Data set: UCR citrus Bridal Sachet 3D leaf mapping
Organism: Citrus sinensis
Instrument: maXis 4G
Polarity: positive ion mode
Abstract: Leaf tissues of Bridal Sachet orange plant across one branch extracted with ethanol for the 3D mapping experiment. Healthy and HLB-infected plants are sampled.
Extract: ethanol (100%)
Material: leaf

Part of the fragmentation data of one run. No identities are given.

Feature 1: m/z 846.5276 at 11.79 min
177.1059/4
189.0867/3
246.1090/6
270.2518/4
287.1510/4
419.2222/4
569.2758/3
595.3420/4
612.3253/4
807.9932/4
825.5671/6
842.5762/12
843.5784/5
846.5282/100

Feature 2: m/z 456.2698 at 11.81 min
121.0638/9
210.1128/7
232.1263/8
248.1373/7
260.1730/7
277.2090/9
389.2037/8
389.7129/17
393.2603/11
407.1981/11
436.2349/8
445.2874/9
445.7816/8
456.2682/100

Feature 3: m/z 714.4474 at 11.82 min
89.0601/2
171.0683/2
199.0951/2
218.0756/2
287.1459/4
303.1420/2
331.1710/3
435.2167/2
479.2436/4
641.3538/2
693.4685/2
710.4906/4
711.4966/5
714.4490/100

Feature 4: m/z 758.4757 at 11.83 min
199.0949/2
234.1886/2
243.1228/2
259.1190/2
303.1506/2
331.1693/2
375.1946/2
419.2231/2
685.3721/3
738.4951/2
754.5242/6
755.5191/8
756.5447/3
758.4744/100

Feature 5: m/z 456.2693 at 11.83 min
87.0353/6
152.9661/5
166.0936/7
177.1129/14
209.1255/7
210.1181/7
215.0878/6
219.1259/5
232.1278/7
275.1233/6
326.2108/8
389.7252/6
390.2313/6
456.2690/100

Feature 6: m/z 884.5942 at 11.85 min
89.0610/8
121.0633/6
133.0860/5
149.0915/6
165.0923/6
192.1367/4
233.1924/24
277.2189/9
633.7374/4
713.4457/9
714.4811/4
715.4579/5
867.5736/14
884.5981/100

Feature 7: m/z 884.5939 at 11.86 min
89.0606/15
133.0878/17
135.0792/5
165.0909/8
177.1135/5
233.1906/30
277.2205/9
654.1011/5
713.4293/8
714.4357/9
867.5889/8
868.5604/6
882.6332/5
884.5991/100

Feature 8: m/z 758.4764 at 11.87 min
155.0696/2
171.0626/2
199.0929/3
215.0836/2
216.0968/2
243.1222/4
287.1428/2
331.1785/3
419.2247/4
507.2786/3
686.3856/2
754.5145/2
755.5292/9
758.4766/100

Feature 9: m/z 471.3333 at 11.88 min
89.0615/34
133.0857/41
162.9136/25
165.0913/22
177.1112/22
209.1122/27
277.2181/24
283.1860/21
359.2086/100
408.7547/45
456.3002/20
461.3493/20
469.7814/20
471.3365/100

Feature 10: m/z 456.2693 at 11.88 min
89.0612/12
113.1312/7
121.0664/16
133.0869/11
166.0881/8
225.1323/14
229.1032/8
233.1992/8
239.1429/8
261.1315/11
375.2012/8
445.2796/13
453.7704/8
456.2722/100

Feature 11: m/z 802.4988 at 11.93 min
184.0695/5
199.1015/3
227.1232/2
233.1897/2
375.2074/2
551.2991/2
567.2935/3
669.4184/3
729.4072/2
798.5460/16
798.6365/2
799.5528/6
800.6295/3
802.4989/100

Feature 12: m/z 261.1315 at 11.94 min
148.9610/10
163.1125/13
200.0681/5
261.1292/100

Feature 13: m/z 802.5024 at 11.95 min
184.0786/3
215.0894/3
246.1043/3
271.1505/3
391.1927/2
435.2242/3
463.2526/5
551.3012/3
669.4095/3
729.3655/3
798.5419/6
799.5486/8
800.6253/4
802.5039/100

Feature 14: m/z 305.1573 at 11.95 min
92.0598/4
166.9815/5
199.0693/2
204.1171/3
262.8336/5
280.9782/2
285.8216/3
295.0760/3
303.1319/3
305.1581/100

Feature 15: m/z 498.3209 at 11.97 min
89.0639/7
133.0884/9
162.9967/5
188.1046/9
221.1313/7
233.1909/7
254.1379/6
276.1506/5
345.7314/5
430.7640/6
489.3115/11
489.8126/14
495.3220/100
496.3203/11

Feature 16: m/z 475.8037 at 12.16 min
89.0622/48
111.0734/24
121.0687/43
133.0873/100
177.1099/27
188.1037/25
199.1052/27
271.1468/27
341.1968/30
409.2495/35
411.2325/25
459.2823/78
464.8373/34
467.2940/34

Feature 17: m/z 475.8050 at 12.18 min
89.0611/72
131.1329/44
133.0853/45
177.1099/56
188.0686/57
210.1133/90
221.1404/50
233.1822/75
254.1408/42
277.2159/87
411.2312/100
411.7359/46
467.2942/42
467.7900/42

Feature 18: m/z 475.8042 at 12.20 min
89.0602/97
113.1302/36
133.0863/100
165.0878/35
232.1300/45
234.2026/38
276.1598/42
358.1982/46
363.1796/41
408.7513/59
411.2293/74
459.2804/68
467.2924/49
472.7560/37

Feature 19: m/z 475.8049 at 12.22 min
89.0595/100
121.0648/41
122.0702/46
133.0848/56
165.0903/43
177.1249/39
221.1313/76
233.1911/99
411.2273/57
464.8128/45
465.3169/40
467.2884/98
473.3378/64
475.8054/50

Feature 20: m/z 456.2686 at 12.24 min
89.0597/12
147.0854/7
163.1110/5
166.0923/8
171.0650/4
188.1212/7
191.1087/4
329.1621/4
389.2175/5
407.2032/4
437.2398/8
437.2747/6
445.2764/9
456.2698/100

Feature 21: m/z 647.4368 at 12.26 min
89.0575/30
121.0664/29
133.0867/41
175.0971/16
209.1205/19
233.1881/41
277.2111/24
515.3554/17
535.3184/20
559.4009/16
581.3676/18
582.3748/16
644.3818/45
647.4421/100

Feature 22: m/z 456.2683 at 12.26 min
133.0849/11
144.0771/16
230.0851/8
232.1237/10
233.1898/7
245.1118/10
248.1298/7
254.1407/10
363.2149/9
389.2157/10
390.2498/11
445.2776/15
451.2265/7
456.2706/100

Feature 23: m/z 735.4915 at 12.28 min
89.0572/48
133.0836/56
163.1147/26
165.0707/34
177.1132/26
221.1395/46
233.1949/61
321.2340/29
494.1148/27
669.4127/62
670.4252/61
732.4339/69
733.4245/26
735.5005/100

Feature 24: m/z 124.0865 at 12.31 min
100.0038/3
124.0881/100

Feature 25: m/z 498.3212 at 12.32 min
89.0614/9
133.0869/10
165.0915/6
233.1870/5
254.1470/4
278.2175/5
407.2044/9
433.2378/6
479.2474/6
487.3222/7
494.3197/8
495.3201/100
496.3183/24
498.3167/6

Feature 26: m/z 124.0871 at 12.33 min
123.0973/5
123.9643/17
124.0870/100

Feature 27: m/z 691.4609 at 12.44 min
89.0622/29
133.0862/35
233.1894/18
265.1642/17
277.2188/20
365.2677/17
397.2424/22
579.3528/22
580.3455/18
625.4096/29
687.4047/22
688.4026/55
688.9039/18
691.4686/100

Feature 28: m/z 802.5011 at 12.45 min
184.0771/3
243.1184/4
287.1408/2
303.1426/3
375.1956/6
523.2699/3
669.4135/2
729.3986/3
730.4099/3
798.5525/8
799.4807/2
799.5532/5
800.5540/5
802.5021/100

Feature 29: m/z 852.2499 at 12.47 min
167.0543/32
225.0454/49
266.9999/39
285.0042/65
299.0627/66
355.0715/50
356.0704/37
359.0266/38
371.1020/100
373.0909/29
445.1222/76
713.4465/64
807.9937/36
848.5240/30

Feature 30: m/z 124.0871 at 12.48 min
121.9648/5
124.0873/100

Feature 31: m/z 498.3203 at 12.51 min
89.0589/7
121.0640/5
133.0868/8
144.0777/7
232.1292/5
254.1414/7
277.2182/7
407.2095/4
433.2506/10
487.3263/5
489.3045/10
495.2648/6
495.3196/100
496.3232/20

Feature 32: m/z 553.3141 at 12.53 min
144.0755/6
171.0644/6
175.1344/7
177.1143/8
230.1537/6
241.1362/7
282.1797/6
298.1597/7
420.7834/6
549.7116/9
550.6282/26
551.3217/56
551.6442/19
553.3193/100

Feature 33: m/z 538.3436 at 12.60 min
149.0440/5
167.0555/9
281.0523/4
299.0613/36
300.0632/12
344.9741/9
359.0267/6
415.0371/8
503.1108/12
504.1088/7
505.0998/6
519.1396/8
536.1660/5
538.3432/100

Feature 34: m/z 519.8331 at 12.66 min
89.0596/47
133.0894/100
165.0893/26
175.0968/32
177.1123/58
209.1121/25
232.1303/26
233.1882/48
452.7729/32
455.2527/38
503.3165/59
509.3275/30
517.3625/33
519.8341/41

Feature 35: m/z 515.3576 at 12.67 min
89.0616/54
133.0669/30
133.0859/50
165.0915/30
177.1121/56
233.1897/47
295.7025/31
321.2468/27
322.2480/27
403.2330/52
452.7821/28
508.8400/29
509.8373/26
515.3620/100

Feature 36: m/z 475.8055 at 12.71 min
89.0585/100
165.0918/43
177.1082/27
210.1127/27
221.1412/56
259.2112/26
408.7559/30
411.2373/62
411.7285/28
459.2799/69
467.2989/36
467.7903/36
473.3381/41
475.8023/62

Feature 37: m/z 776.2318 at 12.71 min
223.0647/42
225.0435/43
285.0098/52
297.0838/27
299.0602/70
355.0692/84
356.0657/33
359.0257/27
371.1001/100
372.1033/27
429.0902/24
445.1166/24
773.4454/81
774.4434/44

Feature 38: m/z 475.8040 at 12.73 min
89.0588/51
133.0835/39
177.1167/40
232.1255/58
233.1920/40
277.2155/30
304.1973/36
408.7495/41
411.2330/60
459.2820/66
464.8119/100
467.2944/38
473.3337/23
475.8005/29

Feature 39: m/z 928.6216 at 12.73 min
121.0671/8
133.0836/14
147.0784/9
150.0996/9
199.0965/8
233.1903/13
277.2134/14
300.0624/8
538.3350/9
757.4776/49
758.4706/24
759.4758/12
911.6109/10
928.6199/100

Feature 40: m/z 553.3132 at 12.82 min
85.0774/11
185.0608/8
232.1339/7
298.3496/7
301.8735/6
312.1382/6
317.7051/7
412.7437/8
423.1919/7
478.2934/8
493.2702/10
550.6359/28
551.3221/100
551.6263/15

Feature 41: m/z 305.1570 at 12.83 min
91.0551/3
138.9037/2
147.0594/2
161.1342/2
173.0693/1
189.0474/1
190.9037/2
263.8306/2
264.9613/2
265.8885/2
280.8375/1
303.1425/11
303.3683/1
305.1582/100

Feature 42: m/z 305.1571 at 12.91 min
91.0530/4
212.2397/1
244.0716/3
253.1160/3
303.1423/10
303.1790/2
305.1570/100

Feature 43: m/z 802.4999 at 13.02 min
171.0621/3
184.0739/4
199.0990/2
215.0831/3
244.1259/3
257.1337/4
262.1165/2
271.1472/2
278.2209/3
551.2964/4
669.4144/8
798.5508/13
799.5421/4
802.5015/100

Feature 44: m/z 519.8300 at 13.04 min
89.0586/50
133.0846/46
166.0902/45
177.1135/49
190.9005/40
210.1107/33
273.6942/34
277.2156/44
323.7276/36
452.7839/35
503.3152/38
509.3324/62
511.8132/65
519.8334/100

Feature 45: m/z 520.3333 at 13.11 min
121.0695/34
133.0853/35
177.1121/41
178.1163/17
190.9036/60
348.2210/23
503.3079/44
504.3154/19
508.8464/22
511.3188/22
511.7831/18
512.3159/25
518.3604/22
520.3369/100

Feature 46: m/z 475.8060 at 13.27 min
89.0591/81
133.0864/100
144.0773/47
232.1236/36
265.1653/36
277.2167/54
304.1940/34
408.7588/43
411.2271/52
411.7252/81
459.2736/63
467.2965/53
467.7991/47
475.8118/47

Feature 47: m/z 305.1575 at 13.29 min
91.0519/3
93.9714/3
162.9088/2
208.1682/2
212.2351/2
231.0806/1
262.1930/2
303.1421/12
305.1581/100

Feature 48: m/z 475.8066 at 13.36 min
89.0584/32
133.0938/28
165.0920/21
177.1125/58
188.1090/24
277.2191/19
278.2155/22
408.7503/18
411.2315/69
459.2742/100
467.2968/19
467.7828/22
473.3372/18
475.8050/27

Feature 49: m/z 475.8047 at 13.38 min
89.0588/46
133.0883/44
177.1123/34
210.1137/26
221.1360/22
232.1324/36
243.1498/26
408.7507/26
411.2263/36
419.2353/22
459.2786/100
467.2908/25
467.7879/33
475.8028/22

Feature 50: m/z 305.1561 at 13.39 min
82.9431/1
185.8929/2
190.0193/1
249.0759/1
250.0396/1
303.1453/12
305.1576/100

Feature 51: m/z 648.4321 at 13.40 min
87.0462/19
106.0664/11
121.0607/12
133.0832/9
133.1090/11
135.1204/8
277.2216/9
481.2625/8
535.3145/8
581.3740/19
582.3620/15
603.4160/11
615.4008/12
648.4367/100

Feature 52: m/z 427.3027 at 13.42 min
89.0548/22
90.9752/12
133.1027/11
164.0997/14
177.1109/19
190.9695/11
233.1906/25
297.1624/11
315.1832/100
316.1886/27
361.2302/11
382.8453/12
425.2160/11
427.3063/17

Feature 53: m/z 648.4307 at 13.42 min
89.0614/14
133.0875/19
147.0796/7
177.1066/9
221.1343/12
233.1902/11
277.2120/14
284.8166/7
309.1887/7
321.2410/8
387.2596/8
581.3617/22
582.3746/10
648.4374/100

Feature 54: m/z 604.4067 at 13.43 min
89.0651/7
133.0891/20
165.0921/7
209.1134/10
221.1347/10
233.1901/11
277.2149/26
304.2352/7
491.2856/7
537.3380/22
601.3563/9
601.4909/13
602.5139/7
604.4077/100

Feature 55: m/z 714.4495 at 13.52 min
188.0644/2
199.0927/3
216.0970/1
243.1203/2
259.1133/2
271.1546/2
375.1984/2
435.2216/2
463.2496/3
479.2458/2
641.3494/2
710.4942/3
711.5045/3
714.4495/100

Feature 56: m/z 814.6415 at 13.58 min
121.0639/5
233.1884/6
277.2186/6
278.2197/2
281.2475/3
283.2632/100
284.2666/20
581.3552/2
711.4232/3
757.4703/7
758.4939/2
810.5377/3
813.0947/2
814.6436/41

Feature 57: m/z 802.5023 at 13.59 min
89.0620/2
155.0689/4
215.0892/2
233.1883/4
287.1460/4
375.2029/3
463.2526/3
479.2480/2
523.2776/2
551.3037/3
669.4276/5
798.5504/13
799.5522/6
802.5031/100

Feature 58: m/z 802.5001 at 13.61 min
188.0656/3
243.1234/3
331.1713/4
375.1972/3
391.2011/3
463.2561/3
551.2969/3
567.3024/2
669.4164/4
781.5412/2
798.5430/8
799.4707/2
799.5398/5
802.5004/100

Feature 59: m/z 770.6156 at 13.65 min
95.0865/3
149.1372/2
230.9820/3
233.1875/5
283.2635/100
284.2668/21
322.2607/2
684.8799/2
690.3929/3
713.4445/9
714.4474/4
768.5034/2
768.5552/5
770.6163/62

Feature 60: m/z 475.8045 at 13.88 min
89.0614/100
121.0616/29
122.0693/24
133.0854/74
144.0768/43
150.0680/30
177.1090/30
233.1901/26
304.2025/38
409.2502/24
459.2793/86
467.2924/37
467.7887/23
475.8053/61
